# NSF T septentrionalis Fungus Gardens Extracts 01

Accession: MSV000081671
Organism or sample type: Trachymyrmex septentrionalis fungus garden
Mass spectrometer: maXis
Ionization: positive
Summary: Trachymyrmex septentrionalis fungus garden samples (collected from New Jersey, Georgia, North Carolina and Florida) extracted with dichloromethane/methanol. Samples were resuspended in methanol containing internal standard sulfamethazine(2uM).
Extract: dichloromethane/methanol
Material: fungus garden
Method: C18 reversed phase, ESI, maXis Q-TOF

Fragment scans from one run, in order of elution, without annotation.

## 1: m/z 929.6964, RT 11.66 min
strong (>30%): 929.691
medium (5-30%): 227.104 245.222 273.184 277.216 305.110 323.114 324.122 341.118 355.059 393.226 518.370 601.525 615.478 617.510 618.506 632.509 650.284 673.489 712.513 723.613 795.589 843.596 868.666 895.756 925.715 926.675 927.685

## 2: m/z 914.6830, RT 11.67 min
strong (>30%): 293.171 311.111 591.249 911.721
medium (5-30%): 192.111 193.115 247.100 307.268 309.285 312.116 318.152 448.198 464.322 556.243 618.511 632.259 659.289 677.285 685.535 755.636 797.609 901.572 910.734 911.579 911.643 911.880 912.669 912.735

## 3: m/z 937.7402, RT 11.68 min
strong (>30%): 935.738 937.738
medium (5-30%): 265.267 503.242 607.252 640.504 641.505 693.297 694.306 699.291 700.291 933.707 934.697 935.558
weak (<5%): 206.132 290.185 315.181 326.144 363.248 604.426 625.270 639.507 699.478 753.553 831.531 832.540 847.626 911.549

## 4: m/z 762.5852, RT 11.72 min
strong (>30%): 650.461 762.584
medium (5-30%): 651.463 652.468
weak (<5%): 262.141 315.243 335.219 336.220 341.297 372.244 431.317 464.257 467.363 475.325 476.341 494.346 495.356 538.335 606.480 607.478 608.475 641.525 651.343 732.526 758.598 759.557 759.600 760.594

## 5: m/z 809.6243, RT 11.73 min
strong (>30%): 809.622
medium (5-30%): 207.097 279.226 505.389 517.322 527.362 528.374 529.386 551.422 577.516 578.516 603.532 621.486 625.509 626.550 640.483 694.581 806.190 807.593 807.637
weak (<5%): 506.393 519.390 626.512 627.533 748.960 752.665 778.773 787.594

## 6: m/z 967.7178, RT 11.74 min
strong (>30%): 841.615 967.715
medium (5-30%): 485.353 487.365 491.372 573.381 587.385 611.393 687.482 691.233 707.477 708.498 711.474 712.487 727.479 729.505 753.521 793.586 797.578 823.600 824.609 836.605 837.585 842.623 879.632 880.632 881.640 949.708

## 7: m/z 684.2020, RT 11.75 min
strong (>30%): 341.015 355.071 359.028
medium (5-30%): 207.037 221.082 225.042 226.047 239.096 267.998 281.050 285.007 299.059 300.064 342.018 356.069 360.028 361.026 374.082 400.980 401.989 416.037 418.995 420.000 429.090 430.087 475.004 608.416 679.449

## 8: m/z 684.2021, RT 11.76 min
strong (>30%): 239.096 341.019 355.069 359.028
medium (5-30%): 207.031 221.083 225.043 226.043 240.099 281.049 285.009 299.061 342.017 343.013 356.072 357.070 360.028 361.028 373.078 400.981 418.995 419.996 429.090 430.087 431.089
weak (<5%): 227.025 241.090 475.003

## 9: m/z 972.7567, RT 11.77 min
strong (>30%): 841.612 842.622 969.725 970.735 972.751
medium (5-30%): 361.268 531.365 547.321 558.369 561.372 600.390 631.491 657.502 684.502 699.474 700.503 711.482 712.485 726.512 727.474 795.612 823.601 838.585 839.587 843.615 880.635 968.726 969.522

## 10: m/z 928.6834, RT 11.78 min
strong (>30%): 928.686
medium (5-30%): 362.160 539.234 542.226 597.246 627.247 628.261 868.668 907.535 908.540 925.543 925.695 926.542 926.688
weak (<5%): 261.219 295.085 339.290 355.068 363.160 382.169 555.246 569.227 657.267 759.589 845.617 869.667 909.524 913.703

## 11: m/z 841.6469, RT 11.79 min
strong (>30%): 487.371 783.604 839.629 841.649
medium (5-30%): 182.123 197.122 209.113 239.132 257.254 267.152 313.181 457.329 493.395 531.361 543.409 559.405 571.416 644.418 715.483 739.560 767.616 768.625 785.633 786.609 823.646 824.640 837.637 838.643

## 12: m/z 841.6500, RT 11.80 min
strong (>30%): 177.158 207.105 238.114 266.137 269.129 367.214 485.358 512.446 516.437 562.375 585.398 587.401 619.461 625.543 634.495 671.476 676.582 767.615 781.589 783.606 784.555 784.607 785.614 794.584 804.564 839.625 839.702 839.774

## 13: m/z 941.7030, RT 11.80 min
strong (>30%): 815.565 856.647 937.760 938.740 939.768 941.714
medium (5-30%): 217.114 259.197 368.306 463.341 547.409 611.379 615.494 629.462 644.477 667.454 701.498 782.578 798.627 815.610 816.550 820.651 835.600 836.593 854.617 854.674 909.705 939.642

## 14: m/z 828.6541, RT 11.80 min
strong (>30%): 267.087 285.096
medium (5-30%): 182.090 191.076 197.038 211.094 215.127 239.089 245.078 249.069 265.072 268.106 283.091 286.097 303.102 397.229 463.299 488.379 535.400 548.422 573.363 715.551 753.543 771.583 798.577 826.622
weak (<5%): 403.209 601.358

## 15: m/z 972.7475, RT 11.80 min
strong (>30%): 841.628 842.617 969.729 970.742 972.743
medium (5-30%): 365.223 507.353 544.369 652.491 687.471 698.473 711.476 726.498 727.468 809.623 820.567 821.560 824.606 825.618 838.568 839.587 843.615 873.658 880.632 881.641 937.724 967.779 968.730

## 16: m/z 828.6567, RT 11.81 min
strong (>30%): 267.087 285.097
medium (5-30%): 211.093 221.082 239.087 267.129 307.077 307.266 310.283 319.232 325.096 356.219 463.303 520.359 549.327 571.419 579.350 639.446 642.433 655.495 656.477 699.495 701.517 757.597 758.590 825.625 826.428 826.616

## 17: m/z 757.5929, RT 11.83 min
strong (>30%): 757.588
medium (5-30%): 256.167 260.124 273.268 299.075 310.978 335.213 373.303 379.321 397.379 410.320 417.274 436.253 445.367 478.355 501.354 546.381 552.499 561.068 575.432 601.506 607.414 650.461 754.605 754.720 755.523 755.601 755.667

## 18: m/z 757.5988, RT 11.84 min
strong (>30%): 757.591
medium (5-30%): 229.208 276.211 327.201 347.240 391.292 415.039 494.331 501.350 533.421 549.478 599.496 608.611 616.468 644.982 650.445 650.493 659.057 675.945 687.532 690.521 697.561 699.586 701.475 722.523 754.610 755.535 755.724

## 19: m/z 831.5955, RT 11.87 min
strong (>30%): 831.593
medium (5-30%): 221.082 249.075 265.070 267.088 285.099 432.233 616.455 646.413 719.472 773.581 827.591 829.622
weak (<5%): 197.078 221.163 239.095 286.102 297.073 341.143 481.309 519.354 589.375 686.517 701.528 702.530 721.498 771.589 782.665

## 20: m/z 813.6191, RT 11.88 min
strong (>30%): 811.621 813.619
medium (5-30%): 235.140 265.256 375.215 417.288 497.438 509.400 517.379 557.437 578.518 629.568 641.509 657.491 659.521 660.527 685.533 745.630 746.619 751.662 751.698 755.433 757.581 759.563 785.997 809.613 810.584 810.626

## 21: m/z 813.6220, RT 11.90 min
strong (>30%): 811.606 813.621
medium (5-30%): 267.088 293.242 375.216 384.164 392.295 429.270 505.395 531.370 531.402 555.380 576.373 591.498 594.407 594.549 658.491 687.464 706.527 745.600 750.656 752.637 766.550 784.824 786.026 809.620 810.626 811.835

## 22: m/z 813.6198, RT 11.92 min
strong (>30%): 813.620
medium (5-30%): 197.071 527.368 531.374 533.367 706.515 745.597 809.632 810.626 811.615
weak (<5%): 195.058 263.124 267.083 267.723 447.273 450.284 473.422 493.379 509.351 510.392 515.361 532.381 631.540 642.516 750.639 752.634 797.657 810.669

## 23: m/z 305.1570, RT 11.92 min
strong (>30%): 305.159
medium (5-30%): 197.877 256.894

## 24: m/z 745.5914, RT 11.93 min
strong (>30%): 745.592
medium (5-30%): 477.326 489.357 490.362 729.557 742.445 743.525
weak (<5%): 195.104 196.103 224.075 341.025 363.047 363.259 365.236 371.252 398.330 417.039 467.365 468.379 491.370 561.382 573.491 627.510 627.571 633.426 635.437 724.669 742.526

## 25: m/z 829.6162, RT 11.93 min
strong (>30%): 223.099 267.084 285.099 629.470 771.593
medium (5-30%): 221.079 249.078 262.253 286.110 307.256 312.299 347.213 365.281 397.216 515.285 547.397 585.403 599.491 604.559 613.412 631.485 644.504 655.491 701.527 706.501 783.607 826.198 827.598

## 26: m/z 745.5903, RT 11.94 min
strong (>30%): 745.595
medium (5-30%): 194.997 209.073 237.073 339.286 363.223 373.104 489.356 551.502 616.481 629.498 648.464 677.451 689.535 741.514 741.557 742.578 743.515
weak (<5%): 195.097 351.211 448.347 524.331 575.502 630.532 633.419 688.587 728.642 743.616

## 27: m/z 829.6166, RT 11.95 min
strong (>30%): 207.144 249.081 267.083 398.395 416.272 487.377 534.423 559.392 599.403 629.466 630.468 699.471 701.549 768.787 771.632 772.609 784.618 811.611 825.646 827.584 827.619 829.618
medium (5-30%): 321.096 325.236 403.238 659.515 826.631 826.995

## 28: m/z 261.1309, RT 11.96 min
strong (>30%): 261.128
medium (5-30%): 183.109 192.874 203.153 205.121 214.214 245.073

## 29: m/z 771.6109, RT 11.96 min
strong (>30%): 771.608
medium (5-30%): 489.353 769.589
weak (<5%): 207.102 241.189 285.127 303.230 349.271 357.181 489.242 515.361 527.462 533.308 553.432 589.479 597.489 599.493 656.501 679.019 687.547 701.550 711.536 715.553 716.578 764.179 767.554 768.550 768.594

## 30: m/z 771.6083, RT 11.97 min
strong (>30%): 771.607
medium (5-30%): 195.102 293.168 473.362 513.349 515.383 519.350 577.524 600.497 601.507 703.512 706.608 715.560 755.544 768.597 769.507 769.577
weak (<5%): 263.230 345.143 355.286 459.321 513.474 516.372 597.479 677.501 705.487 767.637 769.617

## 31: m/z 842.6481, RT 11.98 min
strong (>30%): 840.634 842.648
medium (5-30%): 369.227 772.607 783.594 839.624
weak (<5%): 173.077 264.269 305.223 309.159 351.221 375.270 477.321 489.300 503.394 559.404 560.385 697.679 728.519 729.495 730.638 767.615 771.590 785.568 785.619 807.572 809.573 839.671

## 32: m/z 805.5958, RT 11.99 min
strong (>30%): 505.386 527.373 745.581 805.606
medium (5-30%): 172.996 377.159 450.279 462.364 493.377 503.369 506.389 517.349 525.350 526.372 532.352 545.344 603.472 603.532 604.500 605.538 746.589 786.599 801.570 801.637 802.623 802.685 803.577 803.655

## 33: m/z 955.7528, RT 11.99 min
strong (>30%): 951.709 953.740 955.744
medium (5-30%): 285.188 329.127 335.214 489.279 491.319 496.316 546.378 602.525 603.537 668.598 669.530 781.587 783.607 784.610 797.618 801.614 824.596 825.628 839.620 853.662 866.653 868.676 937.749 952.750 953.883

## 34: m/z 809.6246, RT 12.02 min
strong (>30%): 809.626
medium (5-30%): 527.366 528.366 603.538 805.599 807.611
weak (<5%): 196.135 207.100 227.126 263.083 277.213 383.180 384.191 467.374 493.381 494.387 505.386 506.391 509.381 525.357 529.350 531.356 555.342 601.511 623.506 624.506 639.492 751.650

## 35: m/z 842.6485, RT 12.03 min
strong (>30%): 842.647
medium (5-30%): 730.516 840.634
weak (<5%): 196.105 235.092 257.226 279.085 283.262 290.128 336.140 337.141 350.199 388.250 403.298 475.296 477.307 489.348 604.421 689.529 705.563 708.587 728.512 731.526 768.597 771.611 772.606 805.360 839.672

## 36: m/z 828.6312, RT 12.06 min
strong (>30%): 391.283 828.631
medium (5-30%): 392.292 481.326 531.360 575.434 629.475 630.482 716.509 771.599 772.613 825.663
weak (<5%): 211.066 279.144 318.261 319.223 349.238 350.195 368.209 386.215 399.366 480.329 547.352 643.481 699.509 784.616 824.592 826.668

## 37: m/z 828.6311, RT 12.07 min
strong (>30%): 828.627
medium (5-30%): 391.284 480.325 575.425 771.606 772.608
weak (<5%): 228.103 278.144 288.221 322.126 349.229 379.277 392.284 405.219 410.263 433.209 461.247 481.334 493.387 576.424 587.446 629.461 630.499 670.462 700.470 745.570 826.461 826.635

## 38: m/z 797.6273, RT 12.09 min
strong (>30%): 797.623
medium (5-30%): 195.002 231.215 268.868 423.333 493.381 513.350 515.376 516.377 733.659 765.457 795.599 795.657
weak (<5%): 184.073 198.974 203.187 350.802 353.405 457.781 459.047 503.668 601.446 625.560 659.283 685.217 726.268 754.436 794.586

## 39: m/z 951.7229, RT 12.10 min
strong (>30%): 949.706 951.730
medium (5-30%): 282.288 440.377 477.272 533.401 611.178 643.489 655.487 696.503 705.093 735.508 738.541 779.595 780.586 781.592 782.588 792.488 797.573 798.601 822.633 823.598 823.631 837.627 838.647 895.511 933.725 948.767

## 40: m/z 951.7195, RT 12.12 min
strong (>30%): 949.703 951.718
medium (5-30%): 288.007 301.141 338.287 412.853 420.872 431.279 435.237 507.252 556.776 577.506 613.464 617.788 696.496 702.855 709.423 780.594 781.602 788.630 821.645 834.557 863.627 879.482 881.505 882.515 933.709 947.692

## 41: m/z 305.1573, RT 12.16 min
strong (>30%): 305.156
medium (5-30%): 185.113 188.872 190.126 205.184 212.256 222.100 224.996 236.107 243.151 244.170 246.218 248.042 250.012 251.142 264.844 265.171 266.122 288.187 303.148
weak (<5%): 278.162

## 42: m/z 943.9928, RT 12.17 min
strong (>30%): 943.993
medium (5-30%): 259.178 308.300 388.193 396.193 485.156 498.700 504.701 556.814 563.516 567.636 579.631 593.534 613.212 614.312 639.346 642.713 647.073 664.614 704.964 718.932 769.671 772.580 789.989 806.558 821.637 863.983 938.548

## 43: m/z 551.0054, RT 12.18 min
strong (>30%): 187.011 224.234 243.007 271.160 291.054 319.954 392.758 406.978 418.871 423.463 424.991 431.462 432.001 432.452 440.747 453.973 457.911 462.682 472.096 475.478 498.705 507.875 511.864 523.877 525.972 543.974 549.320

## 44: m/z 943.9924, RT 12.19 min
strong (>30%): 943.990
medium (5-30%): 216.927 297.291 337.269 356.868 412.954 429.023 475.075 477.656 486.841 542.487 564.495 574.957 596.952 599.083 611.253 630.091 634.434 639.327 664.292 684.632 696.497 721.083 733.649 758.695 789.987 928.881 938.563

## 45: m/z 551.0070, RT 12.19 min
strong (>30%): 266.891 267.086 321.959 360.871 367.427 367.454 368.946 375.841 397.971 400.962 421.999 431.498 441.465 454.467 454.923 462.977 472.487 475.106 480.991 545.954

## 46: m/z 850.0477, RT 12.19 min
strong (>30%): 807.993 809.013
medium (5-30%): 184.066 274.971 289.845 299.256 368.351 444.099 505.671 509.050 509.097 532.928 550.641 557.681 581.190 586.140 589.468 593.555 631.444 648.497 656.987 713.328 757.891 791.948 807.910 808.314 811.653 846.175

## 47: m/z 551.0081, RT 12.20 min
strong (>30%): 176.949 297.130 299.861 310.312 318.948 323.256 365.993 367.442 375.993 386.472 397.975 415.979 423.454 441.464 441.507 451.941 452.458 453.973 472.018 472.483 480.974 491.377 498.465 518.991 519.971 545.958
medium (5-30%): 301.022 463.474

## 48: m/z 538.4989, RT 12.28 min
strong (>30%): 173.936 220.910 282.901 283.853 320.797 330.002 342.787 354.903 360.313 374.768 385.390 408.833 414.261 421.835 424.466 430.301 433.468 442.490 446.018 457.766 460.867 469.091 469.713 480.998 482.781 489.739 500.803 505.748

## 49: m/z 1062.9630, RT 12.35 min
strong (>30%): 977.934 995.947 1021.926 1039.941
medium (5-30%): 248.896 266.912 355.894 376.833 824.210 881.988 897.581 911.059 922.004 923.026 938.480 943.995 977.996 978.925 993.992 995.833 1005.994 1019.946 1022.955 1023.963 1040.924 1041.950 1057.954 1058.950

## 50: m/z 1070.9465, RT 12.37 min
strong (>30%): 1011.897 1013.900 1029.913 1030.921 1047.920 1048.942
medium (5-30%): 228.901 396.916 472.727 552.709 753.129 789.983 831.478 861.093 862.422 917.344 922.020 935.888 960.429 1011.968 1012.896 1027.911 1031.927 1031.991 1032.924 1047.992 1049.927 1069.003

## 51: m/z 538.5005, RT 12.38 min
strong (>30%): 166.939 170.930 285.865 307.843 319.040 376.001 384.880 386.473 413.761 421.187 424.479 429.147 433.486 435.501 439.460 441.508 445.219 447.780 450.723 459.185 467.173 468.696 470.701 475.897 490.403 490.725 490.800 534.682
